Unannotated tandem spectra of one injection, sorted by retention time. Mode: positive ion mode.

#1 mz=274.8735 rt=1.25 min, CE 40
strong (>30%): 122.9247
medium (5-30%): 190.9121

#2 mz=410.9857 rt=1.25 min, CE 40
strong (>30%): 230.9223 410.9856
medium (5-30%): 221.0508 249.0457 263.0615 275.0611 318.9383
weak (<5%): 112.8961 139.0238 157.0349 203.0401 239.0611 251.0309 365.0928

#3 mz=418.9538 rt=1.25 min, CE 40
strong (>30%): 251.0308
medium (5-30%): 136.9402 208.9728 212.8518 250.8083 256.9821
weak (<5%): 148.9397 247.9120 249.9102

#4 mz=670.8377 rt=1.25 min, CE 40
strong (>30%): 251.0321 300.9328 300.9904 388.7044

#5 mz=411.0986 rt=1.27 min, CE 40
strong (>30%): 221.0509 230.9224 249.0456 263.0613 275.0612 318.9383 411.0961
medium (5-30%): 112.8961 157.0344 185.0302 203.0404 239.0612 276.0633 365.0945

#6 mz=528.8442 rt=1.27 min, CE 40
strong (>30%): 112.8961 208.9727
medium (5-30%): 186.8286 210.9714 214.9912 215.0174 245.9934 253.0009 295.0109 307.0116 366.0367 367.0431 378.9837 381.0795

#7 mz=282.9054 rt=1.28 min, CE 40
strong (>30%): 208.9725
medium (5-30%): 112.8959 247.9126 255.0006
weak (<5%): 237.0281

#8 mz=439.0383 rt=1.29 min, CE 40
strong (>30%): 96.9222
medium (5-30%): 208.9734 365.1061

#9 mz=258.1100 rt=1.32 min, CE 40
strong (>30%): 104.1073 258.1104
medium (5-30%): 60.0816 86.0970 125.0001 184.0736

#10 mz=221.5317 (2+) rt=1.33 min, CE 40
strong (>30%): 104.1073
medium (5-30%): 105.1107

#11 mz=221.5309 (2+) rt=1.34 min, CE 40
strong (>30%): 104.1073

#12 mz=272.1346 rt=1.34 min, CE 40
strong (>30%): 156.0418

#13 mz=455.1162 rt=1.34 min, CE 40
strong (>30%): 455.1161
weak (<5%): 104.1076 112.8958 131.0019 214.0763 216.9854 300.9810

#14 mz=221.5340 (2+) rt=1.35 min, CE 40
strong (>30%): 104.1072
weak (<5%): 105.1107

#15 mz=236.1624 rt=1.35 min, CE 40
strong (>30%): 118.0863 119.0899

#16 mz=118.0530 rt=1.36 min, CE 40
strong (>30%): 58.0658 59.0736

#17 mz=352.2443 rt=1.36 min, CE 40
strong (>30%): 118.0865
medium (5-30%): 235.1654
weak (<5%): 272.0648

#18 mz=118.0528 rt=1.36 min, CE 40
strong (>30%): 58.0658 59.0736

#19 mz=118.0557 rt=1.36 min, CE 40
strong (>30%): 58.0659 59.0737

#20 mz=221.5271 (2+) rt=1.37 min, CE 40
strong (>30%): 104.1072
weak (<5%): 105.1108

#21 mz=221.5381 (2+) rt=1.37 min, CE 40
strong (>30%): 104.1071
weak (<5%): 58.0659 105.1107

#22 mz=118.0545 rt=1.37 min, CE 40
strong (>30%): 58.0658 59.0737
medium (5-30%): 91.8787
weak (<5%): 59.9760

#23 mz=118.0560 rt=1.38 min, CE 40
strong (>30%): 58.0658 59.0737
medium (5-30%): 90.8988

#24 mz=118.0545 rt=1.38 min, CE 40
strong (>30%): 58.0659 59.0737
medium (5-30%): 90.8765

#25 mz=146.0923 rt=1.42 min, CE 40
strong (>30%): 80.9095 133.4495

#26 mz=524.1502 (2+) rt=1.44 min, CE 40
strong (>30%): 182.0337 191.0390 272.0653 353.0918 362.0970 443.1233 524.1497
medium (5-30%): 85.0289 127.0391 170.9965 200.0444 261.0284 434.1183 443.6253

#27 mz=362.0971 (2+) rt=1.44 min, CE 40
strong (>30%): 85.0290 191.0391 200.0444 272.0656 281.0708
medium (5-30%): 69.0342 127.0391 158.9966 170.9966 182.0337 219.0181 261.0287 281.5730 362.0969

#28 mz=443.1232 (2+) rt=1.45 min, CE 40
strong (>30%): 191.0389 272.0650 362.0967
medium (5-30%): 85.0289 146.0230 170.9964 182.0336 200.0443 219.0177 261.0283 272.5670 281.0708 362.5984 443.1226

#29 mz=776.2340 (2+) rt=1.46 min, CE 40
strong (>30%): 191.0389 272.0646 300.9689 443.1244 524.1493 524.6530
medium (5-30%): 158.9968 182.0343 200.0448 221.5494 221.5701 261.0290 362.0944 443.6231

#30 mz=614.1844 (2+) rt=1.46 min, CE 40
strong (>30%): 85.0289 127.0391 145.0497 191.0384 272.0656 362.0971 443.1229
medium (5-30%): 163.0600 182.0336 217.2921 217.3190 231.0428 356.0752 443.6243

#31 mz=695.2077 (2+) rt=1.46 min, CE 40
strong (>30%): 191.0383 272.0652 300.9794 443.1227 524.1514 710.0236
medium (5-30%): 145.0492 182.0333 200.0441 261.0283 320.7386 362.0945 443.6246 524.6503

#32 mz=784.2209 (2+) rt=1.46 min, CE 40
strong (>30%): 127.0392 145.0496 163.0598 184.0735 213.5772 213.6033 277.0003 325.1123
medium (5-30%): 118.0860 186.9697 300.9444 300.9843 337.0217 397.0408

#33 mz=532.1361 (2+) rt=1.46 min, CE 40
strong (>30%): 85.0289 97.0288 127.0390 145.0495 163.0601 186.9690 277.0005 337.0215 397.0427
medium (5-30%): 174.9687 198.9688 216.9793 234.9903 280.0513

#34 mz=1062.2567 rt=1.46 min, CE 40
strong (>30%): 275.9937 300.9418 300.9832 396.0332 710.5911

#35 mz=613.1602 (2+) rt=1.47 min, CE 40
strong (>30%): 177.0328 185.0380 231.0435 355.0739 484.1157 613.1574
medium (5-30%): 85.0291 127.0394 130.0502 131.0450 191.0400 235.0216 272.0657 443.1258

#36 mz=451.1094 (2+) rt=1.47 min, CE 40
strong (>30%): 85.0289 97.0288 127.0391 145.0496 186.9689 277.0007 337.0218 397.0431
medium (5-30%): 69.0342 174.9692 198.9689 234.9905 280.0515 281.0518

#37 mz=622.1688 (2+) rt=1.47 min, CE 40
strong (>30%): 118.0865 127.0392 145.0496 163.0603 214.1991
medium (5-30%): 91.0396 97.0289 289.0919 300.9534 325.1135

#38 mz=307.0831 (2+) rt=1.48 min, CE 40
strong (>30%): 76.0221 84.0449 162.0218 179.0483
medium (5-30%): 58.9958 116.0167 130.0500 142.0322 144.0114 170.0271 233.0592 245.0592
weak (<5%): 291.0645

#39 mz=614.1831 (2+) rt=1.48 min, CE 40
strong (>30%): 85.0289 127.0388 191.0388 215.6545 272.0654 362.0973 443.1241
medium (5-30%): 97.0287 145.0496 182.0335 200.0442 231.0437 272.5659 443.6251

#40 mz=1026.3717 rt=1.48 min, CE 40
strong (>30%): 215.9334
medium (5-30%): 83.9671 300.9573 947.8316

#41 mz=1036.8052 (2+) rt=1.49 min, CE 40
strong (>30%): 221.5503 221.5712 300.9611 710.3900
medium (5-30%): 218.1116 229.1820 300.9051 301.0240 311.0559 401.2123 448.2693 592.3619

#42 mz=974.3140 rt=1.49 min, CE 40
strong (>30%): 300.9480 300.9902 709.7576
medium (5-30%): 96.9753 134.8199 174.0445 209.2049 308.0935 343.0829 353.0527 475.4907 503.4229

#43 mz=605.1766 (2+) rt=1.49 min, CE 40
strong (>30%): 353.0917
medium (5-30%): 85.0289 127.0391 170.9968 182.0338 191.0391 200.0443 201.0071 213.5850 219.0174 261.0280 263.0600 272.0655 353.5935

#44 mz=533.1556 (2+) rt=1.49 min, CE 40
strong (>30%): 85.0290 127.0392 145.0496 191.0390 279.0017 281.0739 362.0976 399.0419
medium (5-30%): 97.0289 163.0603 200.0445 277.0007 309.0119 339.0224

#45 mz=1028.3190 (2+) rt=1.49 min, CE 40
strong (>30%): 214.9508 214.9773 300.9679
medium (5-30%): 183.2132 184.1342 187.7944 202.3672 205.1879 217.2283 262.8996 385.8282 387.6172 847.5113

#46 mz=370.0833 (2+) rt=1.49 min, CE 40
strong (>30%): 69.0342 85.0290 97.0290 127.0391 145.0497 186.9692 277.0008 397.0428
medium (5-30%): 174.9692 198.9688 213.6661 234.9907 279.0005 307.0110

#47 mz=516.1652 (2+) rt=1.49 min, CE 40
strong (>30%): 85.0290 97.0288 127.0391 145.0497 155.0189 245.0509 264.0770 305.0717 345.1031 354.1082 435.1345
medium (5-30%): 185.0292 264.5779 354.6086

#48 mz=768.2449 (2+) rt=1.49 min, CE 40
strong (>30%): 300.9379 300.9796 516.1559 710.7571
medium (5-30%): 107.3373 121.7771 127.0390 174.0444 190.3916 193.9895 195.6063 354.1067 435.1358 435.6306

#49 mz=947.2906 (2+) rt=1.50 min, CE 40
strong (>30%): 221.5557 221.5772 300.9319 300.9862 1164.4871
medium (5-30%): 154.0644

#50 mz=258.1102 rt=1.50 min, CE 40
strong (>30%): 104.1073 258.1104
medium (5-30%): 60.0815 86.0970 125.0000 184.0736

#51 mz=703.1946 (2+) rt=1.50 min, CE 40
strong (>30%): 214.2573
medium (5-30%): 127.0387 145.0503 145.2201 163.0619 186.9695 276.9987 300.9706 337.0239 370.0829 397.0392 459.7823 475.3319 1115.3486

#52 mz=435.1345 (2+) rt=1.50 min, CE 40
strong (>30%): 85.0290 127.0392 245.0509 264.0768 264.5779
medium (5-30%): 97.0289 145.0497 155.0190 174.0451 183.0506 215.1899 273.0823 305.0723 354.1083

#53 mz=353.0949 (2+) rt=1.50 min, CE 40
strong (>30%): 182.0337 191.0389 272.0653 353.0916
medium (5-30%): 73.0291 85.0289 97.0288 127.0391 170.9966 201.0069 213.8349 219.0177 263.0601 272.5672

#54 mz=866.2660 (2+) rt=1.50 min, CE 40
strong (>30%): 215.0120 300.9610
medium (5-30%): 214.9871 280.2596 834.3808 1082.5664

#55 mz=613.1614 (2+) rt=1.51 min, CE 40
strong (>30%): 85.0291 145.0495 177.0331 185.0381 213.5377 231.0440 277.0025 355.0742 484.1170 613.1594
medium (5-30%): 127.0391 213.5635 235.0217 300.9502

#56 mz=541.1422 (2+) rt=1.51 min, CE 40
strong (>30%): 85.0289 127.0391 145.0495 174.9691 213.5177 234.9900 277.0003 289.0571 397.0424
medium (5-30%): 97.0288 186.9693 198.9690 213.5445 216.9795

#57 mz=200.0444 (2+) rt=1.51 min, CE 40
strong (>30%): 141.0502 156.0738 164.1071
medium (5-30%): 73.0291 85.0289 96.0529 98.9757 110.9755 122.0965 124.0478 136.1124 140.0463 170.9965 182.1171

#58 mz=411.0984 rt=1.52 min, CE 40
strong (>30%): 185.0296 245.0507
medium (5-30%): 129.0034 143.0189 147.0138 155.0188 161.0294 167.0190 173.0297 197.0294 275.0612 300.9587 305.0716 365.0930

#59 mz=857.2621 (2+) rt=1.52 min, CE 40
strong (>30%): 214.1829 353.0909
medium (5-30%): 129.5624 175.5878 214.1571 241.8206 272.0657 300.9772 329.7639 359.1963 375.5096 894.3844 1496.1760

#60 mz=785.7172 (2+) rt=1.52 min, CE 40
strong (>30%): 184.0735 216.5498
medium (5-30%): 118.4123 124.9999 127.0392 145.0492 163.0598 185.0774 216.5235 278.9991 300.9725 401.0402

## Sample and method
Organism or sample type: Triticum aestivum
MS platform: Thermo Q Exactive HF-X Orbitrap
Material: grain
Method: positive polarity, C18
Strain: Zhengmai 7698
Extract: 80% methanol
This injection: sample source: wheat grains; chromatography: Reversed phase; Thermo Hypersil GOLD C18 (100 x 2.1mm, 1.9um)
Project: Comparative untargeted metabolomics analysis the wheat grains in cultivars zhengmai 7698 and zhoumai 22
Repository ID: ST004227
